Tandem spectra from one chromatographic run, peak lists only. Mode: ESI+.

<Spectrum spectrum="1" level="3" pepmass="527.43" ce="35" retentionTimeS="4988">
<masses>270.518</masses>
<heights>1.00</heights>
</Spectrum>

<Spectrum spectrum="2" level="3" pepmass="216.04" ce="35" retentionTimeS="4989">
<masses>201.013 202.268</masses>
<heights>1.00 0.32</heights>
</Spectrum>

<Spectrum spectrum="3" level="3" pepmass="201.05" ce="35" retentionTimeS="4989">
<masses>142.925 159.257 170.790</masses>
<heights>1.00 0.30 0.62</heights>
</Spectrum>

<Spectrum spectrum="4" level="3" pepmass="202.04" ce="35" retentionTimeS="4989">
<masses>114.845 116.100 127.964 142.918 143.924 159.147 160.071 170.859 172.025 172.971 174.074</masses>
<heights>0.10 0.10 0.06 0.11 0.86 0.05 0.25 0.04 1.00 0.10 0.74</heights>
</Spectrum>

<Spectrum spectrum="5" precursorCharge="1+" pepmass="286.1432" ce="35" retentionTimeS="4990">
<masses>201.017</masses>
<heights>1.00</heights>
</Spectrum>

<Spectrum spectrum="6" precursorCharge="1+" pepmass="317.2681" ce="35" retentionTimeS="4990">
<masses>207.168 222.069 223.071 243.180 281.137 285.142 287.346 293.856 299.207 302.190 313.153</masses>
<heights>0.04 0.07 0.05 0.08 0.08 0.04 0.06 0.04 1.00 0.06 0.05</heights>
</Spectrum>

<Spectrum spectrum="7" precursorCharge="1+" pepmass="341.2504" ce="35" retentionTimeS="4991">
<masses>247.297 323.247</masses>
<heights>0.04 1.00</heights>
</Spectrum>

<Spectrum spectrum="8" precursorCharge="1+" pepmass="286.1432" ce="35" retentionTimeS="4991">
<masses>201.019 202.076</masses>
<heights>1.00 0.78</heights>
</Spectrum>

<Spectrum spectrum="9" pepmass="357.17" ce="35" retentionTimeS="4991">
<masses>193.109 265.288 321.341 339.303</masses>
<heights>1.00 0.08 0.05 0.50</heights>
</Spectrum>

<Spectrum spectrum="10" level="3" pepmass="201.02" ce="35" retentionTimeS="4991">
<masses>115.008 143.014 158.962 171.043 173.038</masses>
<heights>0.13 0.66 0.12 1.00 0.43</heights>
</Spectrum>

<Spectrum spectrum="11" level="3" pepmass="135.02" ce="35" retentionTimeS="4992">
<masses>76.475</masses>
<heights>1.00</heights>
</Spectrum>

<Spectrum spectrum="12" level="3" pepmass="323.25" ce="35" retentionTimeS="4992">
<masses>95.036 129.106 135.065 147.108 149.099 167.220 169.068 170.956 181.230 183.075 195.284 208.955 211.225 213.141 217.252 227.188 239.239 241.332 245.278 247.255 253.047 259.090 267.225 279.344 281.316 287.325 305.281</masses>
<heights>0.05 0.04 0.16 0.06 0.18 0.04 0.14 0.05 0.06 0.12 0.05 0.06 0.11 0.06 0.06 0.06 0.10 0.06 0.27 0.36 0.05 0.04 0.19 0.07 0.17 0.20 1.00</heights>
</Spectrum>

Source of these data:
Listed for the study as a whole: food metagenome, blank sample
Mass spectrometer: LTQ-FT (Thermo Fisher Scientific)
This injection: food: Pork sausage Vienna; organism: food metagenome
Study: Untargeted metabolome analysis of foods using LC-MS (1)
